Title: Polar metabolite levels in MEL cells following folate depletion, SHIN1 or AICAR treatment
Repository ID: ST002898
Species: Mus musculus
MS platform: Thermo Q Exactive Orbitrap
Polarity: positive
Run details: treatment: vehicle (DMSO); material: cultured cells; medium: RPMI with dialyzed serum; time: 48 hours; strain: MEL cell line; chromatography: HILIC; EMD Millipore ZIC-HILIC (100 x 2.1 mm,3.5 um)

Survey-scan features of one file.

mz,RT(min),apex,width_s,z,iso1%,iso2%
378.084,3.59,2.9e5,16,-,-,-
317.050,3.61,1.3e6,20,1,16,-
463.137,3.61,5.4e5,11,-,-,-
327.100,3.61,3.2e5,9,-,-,-
158.045,3.61,2.6e5,7,-,-,-
297.108,3.61,2.4e5,4,-,-,-
397.114,3.61,2.3e5,20,-,-,-
128.090,3.63,7.0e5,19,-,-,-
222.061,3.63,5.1e5,10,-,-,-
564.120,3.63,4.5e5,14,-,-,-
304.146,3.63,4.4e5,4,-,-,-
315.082,3.63,3.3e5,11,-,-,-
382.098,3.63,2.6e5,23,-,-,-
363.055,3.63,2.4e5,7,-,-,-
386.093,3.63,2.1e5,4,-,-,-
704.523,3.63,2.1e5,6,-,-,-
299.105,3.64,1.7e6,10,-,-,-
353.125,3.64,1.1e6,9,-,-,-
359.076,3.64,5.8e5,3,-,-,-
414.105,3.64,3.7e5,3,-,-,-
458.094,3.64,2.8e5,14,-,-,-
318.082,3.66,1.8e6,36,1,33,-
305.142,3.66,1.3e6,11,1,17,-
429.148,3.66,8.0e5,10,1,24,-
334.077,3.66,7.6e5,20,-,-,-
217.119,3.66,6.1e5,23,-,-,-
216.020,3.66,5.8e5,14,-,-,-
91.717,3.66,5.7e5,17,-,-,-
129.018,3.66,3.4e5,9,-,-,-
112.489,3.66,2.8e5,10,-,-,-
342.147,3.66,2.8e5,6,-,-,-
165.014,3.66,2.6e5,11,-,-,-
231.062,3.66,2.6e5,20,-,-,-
357.110,3.66,2.5e5,4,-,-,-
316.134,3.66,2.4e5,4,-,-,-
374.072,3.66,2.3e5,4,-,-,-
298.108,3.68,4.4e5,7,-,-,-
300.108,3.68,2.8e5,9,-,-,-
358.075,3.68,2.8e5,10,-,-,-
377.147,3.68,2.3e5,6,-,-,-
290.059,3.68,2.3e5,4,-,-,-
242.064,3.70,6.1e5,19,-,-,-
156.082,3.70,2.5e5,6,-,-,-
272.107,3.70,2.2e5,4,-,-,-
115.078,3.73,1.9e6,13,-,-,-
126.055,3.73,9.8e5,16,-,-,-
157.078,3.73,9.2e5,14,-,-,-
232.155,3.73,8.9e5,23,-,-,-
114.078,3.73,8.5e5,14,-,-,-
82.053,3.73,5.8e5,16,-,-,-
273.072,3.73,3.9e5,5,-,-,-
459.125,3.73,3.6e5,6,1,40,-
332.146,3.73,3.4e5,4,-,-,-
385.017,3.73,2.6e5,20,-,-,-
488.325,3.73,2.4e5,4,1,7,-
113.104,3.75,2.0e6,6,-,-,-
113.078,3.75,1.5e6,9,-,-,-
96.064,3.75,1.3e6,7,-,-,-
114.077,3.75,9.4e5,14,-,-,-
299.135,3.75,6.2e5,10,-,-,-
365.091,3.75,5.4e5,11,-,-,-
160.108,3.75,4.4e5,14,-,-,-
233.121,3.75,4.0e5,11,-,-,-
91.717,3.75,3.9e5,13,-,-,-
301.056,3.75,2.3e5,14,-,-,-
369.043,3.77,9.6e5,11,1,14,-
191.049,3.77,5.7e5,14,-,-,-
152.071,3.77,5.2e5,11,-,-,-
242.114,3.77,4.4e5,32,-,-,-
199.035,3.77,4.4e5,26,-,-,-
211.072,3.77,3.9e5,22,-,-,-
221.085,3.77,3.0e5,21,-,-,-
337.131,3.77,2.8e5,13,-,-,-
366.104,3.77,2.2e5,4,-,-,-
99.056,3.80,1.2e6,11,-,-,-
280.103,3.80,8.6e5,48,-,-,-
412.109,3.80,8.2e5,16,1,20,-
257.094,3.80,7.8e5,9,1,26,-
139.068,3.80,4.0e5,10,-,-,-
200.056,3.80,4.0e5,44,-,-,-
189.104,3.80,3.7e5,6,-,-,-
450.125,3.80,2.5e5,11,-,-,-
393.288,3.80,2.5e5,20,-,-,-
124.087,3.82,2.7e5,19,-,-,-
409.153,3.82,2.5e5,9,-,-,-
252.145,3.82,2.3e5,7,-,-,-
476.105,3.83,2.1e5,20,-,-,-
312.110,3.85,5.2e5,18,-,-,-
342.140,3.85,4.0e5,14,-,-,-
121.040,3.85,3.5e5,17,-,-,-
213.051,3.85,2.6e5,6,-,-,-
269.046,3.85,2.4e5,13,-,-,-
289.073,3.85,2.2e5,9,-,-,-
417.065,3.85,3.6e5,14,-,-,-
168.066,3.87,1.8e6,11,-,-,-
319.114,3.87,1.4e6,20,-,-,-
174.076,3.87,1.2e6,16,-,-,-
375.121,3.87,9.9e5,10,1,17,-
303.083,3.87,9.9e5,13,-,-,-
228.062,3.87,9.3e5,32,-,-,-
260.124,3.87,7.9e5,19,-,-,-
159.077,3.87,5.9e5,30,-,-,-
264.108,3.87,3.3e5,14,-,-,-
244.082,3.87,3.1e5,20,-,-,-
139.087,3.87,3.1e5,13,-,-,-
305.098,3.87,3.0e5,17,-,-,-
212.056,3.87,2.9e5,14,-,-,-
353.108,3.87,2.7e5,19,-,-,-
273.108,3.87,2.7e5,27,-,-,-
294.119,3.87,2.7e5,23,-,-,-
116.071,3.87,2.7e5,23,-,-,-
205.082,3.87,2.7e5,26,-,-,-
329.116,3.87,2.7e5,13,-,-,-
721.594,3.87,2.6e5,23,-,-,-
172.117,3.87,2.4e5,7,-,-,-
730.539,3.87,2.3e5,16,-,-,-
177.087,3.87,2.2e5,11,-,-,-
146.981,3.87,2.2e5,9,-,-,-
123.041,3.87,2.1e5,11,-,-,-
201.051,3.89,1.8e6,22,-,-,-
185.056,3.89,1.6e6,17,-,-,-
218.080,3.89,9.1e5,16,-,-,-
215.067,3.89,8.9e5,27,-,-,-
241.082,3.89,8.3e5,17,-,-,-
144.066,3.89,8.1e5,22,-,-,-
170.093,3.89,7.6e5,16,-,-,-
145.061,3.89,7.1e5,14,-,-,-
225.087,3.89,6.0e5,24,-,-,-
279.159,3.89,5.1e5,28,1,23,-
113.024,3.89,4.6e5,11,-,-,-
128.107,3.89,4.3e5,23,-,-,-
184.072,3.89,3.8e5,22,-,-,-
173.056,3.89,2.8e5,23,-,-,-
361.105,3.89,2.6e5,9,-,-,-
343.094,3.89,2.6e5,8,-,-,-
186.040,3.92,3.2e5,13,-,-,-
324.093,3.92,2.4e5,14,-,-,-
815.636,3.92,2.1e5,10,-,-,-
321.056,3.94,1.6e6,14,-,-,-
203.067,3.94,1.3e6,17,-,-,-
186.076,3.94,1.2e6,22,-,-,-
180.094,3.94,6.8e5,7,-,-,-
313.103,3.94,3.7e5,19,-,-,-
199.181,3.94,3.2e5,24,-,-,-
255.038,3.94,3.1e5,7,-,-,-
526.141,3.94,3.1e5,13,-,-,-
244.043,3.94,3.0e5,26,-,-,-
266.025,3.94,2.9e5,16,-,-,-
745.594,3.94,2.8e5,39,-,-,-
441.143,3.94,2.7e5,9,1,12,-
236.113,3.94,2.7e5,13,-,-,-
169.097,3.94,2.6e5,29,-,-,-
291.083,3.94,2.6e5,29,-,-,-
772.586,3.94,2.4e5,19,-,-,-
216.051,3.94,2.4e5,19,-,-,-
140.046,3.94,2.2e5,9,-,-,-
228.098,3.94,2.1e5,10,-,-,-
248.077,3.97,1.5e6,20,-,-,-
220.045,3.97,7.8e5,30,-,-,-
189.087,3.97,6.9e5,30,-,-,-
197.056,3.97,5.7e5,17,-,-,-
276.196,3.97,5.7e5,26,-,-,-
320.060,3.97,4.8e5,13,-,-,-
116.034,3.97,3.8e5,16,-,-,-
217.068,3.97,3.3e5,7,-,-,-
158.009,3.97,3.1e5,26,-,-,-
332.096,3.97,3.0e5,16,-,-,-
403.151,3.97,2.6e5,11,-,-,-
704.523,3.97,2.2e5,13,-,-,-
238.092,3.99,1.2e6,23,-,-,-
404.148,3.99,9.0e5,14,1,18,-
209.103,3.99,2.4e5,19,-,-,-
287.146,3.99,2.3e5,19,-,-,-
153.066,4.01,1.3e6,17,-,-,-
231.061,4.01,4.8e5,26,-,-,-
230.066,4.01,4.6e5,20,-,-,-
256.093,4.01,4.5e5,19,-,-,-
719.578,4.01,4.3e5,54,-,-,-
311.117,4.01,3.5e5,16,-,-,-
316.066,4.01,2.5e5,17,-,-,-
508.148,4.01,2.2e5,19,-,-,-
266.104,4.01,2.1e5,17,-,-,-
439.120,4.01,2.1e5,19,-,-,-
213.087,4.04,1.5e6,24,-,-,-
112.051,4.04,1.4e6,6,-,-,-
171.040,4.04,1.2e6,36,-,-,-
219.114,4.04,1.0e6,19,-,-,-
144.982,4.04,5.4e5,34,-,-,-
88.039,4.04,3.2e5,36,-,-,-
292.103,4.04,3.2e5,32,-,-,-
227.067,4.04,3.1e5,33,-,-,-
146.981,4.04,2.6e5,6,-,-,-
303.119,4.04,2.5e5,54,-,-,-
321.082,4.06,1.4e6,61,-,-,-
206.083,4.06,1.3e6,26,1,19,-
234.134,4.06,3.2e5,20,-,-,-
782.568,4.06,2.7e5,17,-,-,-
195.077,4.06,2.6e5,16,-,-,-
249.108,4.09,1.5e6,31,1,14,-
229.082,4.09,1.2e6,31,-,-,-
114.092,4.09,1.2e6,20,-,-,-
234.061,4.09,1.2e6,44,-,-,-
158.191,4.09,9.9e5,24,-,-,-
87.052,4.09,9.4e5,6,-,-,-
227.103,4.09,9.3e5,26,-,-,-
343.114,4.09,7.0e5,23,1,15,-
202.069,4.09,6.4e5,23,-,-,-
202.035,4.09,6.2e5,29,-,-,-
172.061,4.09,5.9e5,63,-,-,-
344.068,4.09,5.5e5,47,-,-,-
815.697,4.09,3.2e5,33,-,-,-
366.156,4.09,3.1e5,15,-,-,-
143.062,4.09,2.9e5,13,-,-,-
356.082,4.09,2.6e5,13,-,-,-
74.060,4.09,2.5e5,24,-,-,-
241.155,4.09,2.4e5,17,-,-,-
250.092,4.11,2.0e6,39,1,14,-
367.152,4.11,1.2e6,20,-,-,-
274.104,4.11,9.4e5,14,1,10,-
180.076,4.11,9.1e5,10,-,-,-
253.111,4.11,8.7e5,17,1,24,-
115.050,4.11,8.1e5,13,-,-,-
216.087,4.11,4.5e5,76,-,-,-
205.087,4.11,3.9e5,26,-,-,-
274.090,4.11,3.8e5,17,-,-,-
409.127,4.11,3.8e5,17,1,25,-
139.087,4.11,2.8e5,14,-,-,-
730.539,4.11,2.6e5,10,-,-,-
180.071,4.11,2.5e5,14,-,-,-
146.045,4.11,2.4e5,26,-,-,-
704.523,4.11,2.3e5,10,-,-,-
322.085,4.11,2.2e5,24,-,-,-
190.071,4.13,7.7e5,94,-,-,-
72.044,4.13,5.3e5,16,-,-,-
180.073,4.13,3.8e5,20,-,-,-
216.106,4.16,2.0e6,29,-,-,-
158.101,4.16,1.5e6,21,-,-,-
95.024,4.16,8.5e5,13,-,-,-
180.023,4.16,5.5e5,19,-,-,-
362.038,4.16,3.0e5,23,-,-,-
132.077,4.16,2.9e5,10,-,-,-
158.045,4.16,2.5e5,24,-,-,-
366.121,4.16,2.2e5,6,-,-,-
125.071,4.18,1.8e6,6,-,-,-
81.045,4.18,1.6e6,9,-,-,-
162.040,4.18,1.2e6,40,-,-,-
272.124,4.18,3.5e5,34,-,-,-
221.085,4.18,2.9e5,23,-,-,-
431.094,4.18,2.4e5,33,-,-,-
345.147,4.18,2.1e5,13,-,-,-
815.635,4.18,2.1e5,6,-,-,-
278.105,4.18,2.1e5,10,-,-,-
87.052,4.20,1.8e6,11,-,-,-
283.064,4.20,7.1e5,27,-,-,-
258.109,4.20,6.2e5,17,-,-,-
113.035,4.20,3.7e5,11,-,-,-
104.107,4.20,3.6e5,37,-,-,-
180.103,4.20,3.0e5,9,-,-,-
226.119,4.23,1.1e6,21,-,-,-
180.151,4.23,5.9e5,30,-,-,-
276.072,4.23,5.4e5,19,-,-,-
471.113,4.23,5.2e5,10,-,-,-
180.020,4.23,5.1e5,6,-,-,-
163.080,4.23,3.4e5,39,-,-,-
380.049,4.23,3.4e5,13,-,-,-
215.122,4.23,2.7e5,27,-,-,-
349.097,4.23,2.3e5,7,-,-,-
136.062,4.25,1.7e6,7,-,-,-
149.045,4.25,1.3e6,17,-,-,-
367.140,4.25,1.3e6,13,-,-,-
472.110,4.25,9.7e5,13,-,-,-
548.201,4.25,7.8e5,10,-,-,-
490.121,4.25,7.0e5,11,1,20,-
385.151,4.25,6.9e5,11,-,-,-
340.135,4.25,5.7e5,12,-,-,-
390.118,4.25,3.9e5,11,-,-,-
391.175,4.25,3.5e5,17,-,-,-
556.186,4.25,3.0e5,6,-,-,-
204.056,4.25,2.6e5,14,-,-,-
234.134,4.25,2.4e5,13,-,-,-
660.160,4.25,2.3e5,6,-,-,-
113.024,4.25,2.2e5,9,-,-,-
179.093,4.25,2.2e5,17,-,-,-
495.077,4.25,2.1e5,11,-,-,-
328.124,4.25,2.1e5,34,-,-,-
216.098,4.28,8.9e5,30,-,-,-
198.098,4.28,7.5e5,16,-,-,-
391.102,4.28,5.7e5,10,1,7,-
180.100,4.28,3.7e5,11,-,-,-
354.121,4.28,3.2e5,7,-,-,-
382.116,4.28,3.1e5,4,-,-,-
242.066,4.28,3.0e5,19,-,-,-
148.982,4.28,2.8e5,20,-,-,-
301.120,4.28,2.8e5,4,-,-,-
408.131,4.28,2.3e5,10,-,-,-
373.142,4.28,2.2e5,5,-,-,-
356.136,4.28,3.0e5,7,-,-,-
143.076,4.30,1.1e6,9,-,-,-
301.075,4.30,8.4e5,16,-,-,-
307.027,4.30,7.2e5,13,-,-,-
428.121,4.30,7.1e5,17,1,15,-
224.094,4.30,4.5e5,16,-,-,-
330.135,4.30,4.5e5,10,-,-,-
489.124,4.30,3.9e5,10,-,-,-
285.045,4.30,3.2e5,13,-,-,-
127.039,4.30,2.7e5,14,-,-,-
369.121,4.30,2.7e5,9,-,-,-
332.135,4.30,2.6e5,11,-,-,-
444.143,4.30,2.5e5,11,-,-,-
180.095,4.32,1.8e6,19,-,-,-
590.175,4.32,2.3e5,7,-,-,-
330.147,4.33,2.6e5,13,-,-,-
331.131,4.35,1.9e6,11,-,-,-
314.092,4.35,9.9e5,19,-,-,-
287.088,4.35,7.1e5,20,-,-,-
298.056,4.35,5.7e5,33,-,-,-
136.077,4.35,2.7e5,91,-,-,-
124.051,4.35,2.6e5,11,-,-,-
336.110,4.35,2.4e5,23,-,-,-
143.070,4.35,2.3e5,10,-,-,-
112.040,4.37,1.1e6,18,-,-,-
126.075,4.37,5.8e5,18,-,-,-
84.045,4.37,3.1e5,39,-,-,-
159.040,4.39,2.9e5,11,-,-,-
286.080,4.39,2.3e5,13,-,-,-
271.043,4.42,3.3e5,46,-,-,-
236.113,4.42,3.2e5,26,-,-,-
532.188,4.42,3.0e5,14,1,33,-
433.077,4.42,2.7e5,13,-,-,-
147.077,4.42,2.6e5,20,-,-,-
231.050,4.42,2.5e5,17,-,-,-
144.079,4.44,1.7e6,18,-,-,-
107.061,4.44,1.3e6,17,-,-,-
143.089,4.44,5.5e5,9,-,-,-
405.132,4.44,2.7e5,31,-,-,-
214.035,4.44,2.5e5,6,-,-,-
375.090,4.47,1.2e6,18,-,-,-
180.095,4.47,1.2e6,10,-,-,-
145.086,4.47,9.2e5,18,-,-,-
221.059,4.47,4.4e5,11,-,-,-
217.118,4.47,3.4e5,24,-,-,-
121.069,4.47,2.8e5,30,-,-,-
180.101,4.47,2.5e5,10,-,-,-
200.103,4.47,2.3e5,20,-,-,-
391.064,4.47,2.2e5,10,-,-,-
95.061,4.49,1.7e6,6,-,-,-
146.165,4.49,1.6e6,6,-,-,-
143.088,4.49,1.6e6,9,-,-,-
348.093,4.49,1.2e6,47,-,-,-
239.064,4.49,1.2e6,16,-,-,-
296.098,4.49,7.1e5,46,-,-,-
361.075,4.49,6.3e5,25,-,-,-
340.105,4.49,6.2e5,3,-,-,-
293.135,4.49,5.3e5,22,-,-,-
156.066,4.49,5.2e5,26,-,-,-
322.094,4.49,4.6e5,22,-,-,-
330.082,4.49,4.1e5,50,-,-,-
370.075,4.49,4.0e5,16,-,-,-
117.082,4.49,4.0e5,20,-,-,-
206.103,4.49,4.0e5,33,-,-,-
227.103,4.49,3.7e5,14,-,-,-
154.061,4.49,3.2e5,13,-,-,-
333.141,4.49,2.9e5,10,-,-,-
279.059,4.49,2.6e5,21,-,-,-
124.087,4.49,2.6e5,23,-,-,-
145.077,4.49,2.5e5,11,-,-,-
177.051,4.49,2.3e5,10,-,-,-
169.098,4.49,2.3e5,7,-,-,-
188.083,4.49,2.1e5,9,-,-,-
321.056,4.51,9.5e5,14,1,4,-
303.072,4.51,4.4e5,40,-,-,-
288.072,4.51,3.3e5,23,-,-,-
293.098,4.51,2.6e5,24,-,-,-
404.148,4.51,2.1e5,13,1,13,-
320.060,4.52,2.6e5,21,-,-,-
169.061,4.54,1.7e6,18,-,-,-
263.084,4.54,9.1e5,13,-,-,-
139.051,4.54,7.7e5,31,-,-,-
373.105,4.54,7.4e5,18,-,-,-
313.053,4.54,5.6e5,11,-,-,-
112.087,4.54,4.7e5,20,-,-,-
243.079,4.54,4.7e5,18,-,-,-
133.077,4.54,4.1e5,11,-,-,-
320.189,4.54,4.0e5,14,-,-,-
285.061,4.54,3.9e5,13,-,-,-
142.111,4.54,3.4e5,13,-,-,-
214.083,4.54,2.8e5,10,-,-,-
261.059,4.54,2.3e5,6,-,-,-
244.082,4.54,2.3e5,14,-,-,-
291.071,4.56,5.6e5,20,1,6,-
446.091,4.56,4.9e5,23,-,-,-
181.061,4.56,4.5e5,16,-,-,-
184.108,4.56,4.0e5,63,-,-,-
206.078,4.56,2.7e5,9,-,-,-
149.035,4.56,2.2e5,11,-,-,-
811.669,4.56,2.2e5,10,-,-,-
432.093,4.56,2.1e5,33,-,-,-
218.139,4.58,9.2e5,20,-,-,-
121.040,4.58,5.3e5,17,-,-,-
189.051,4.58,5.0e5,11,-,-,-
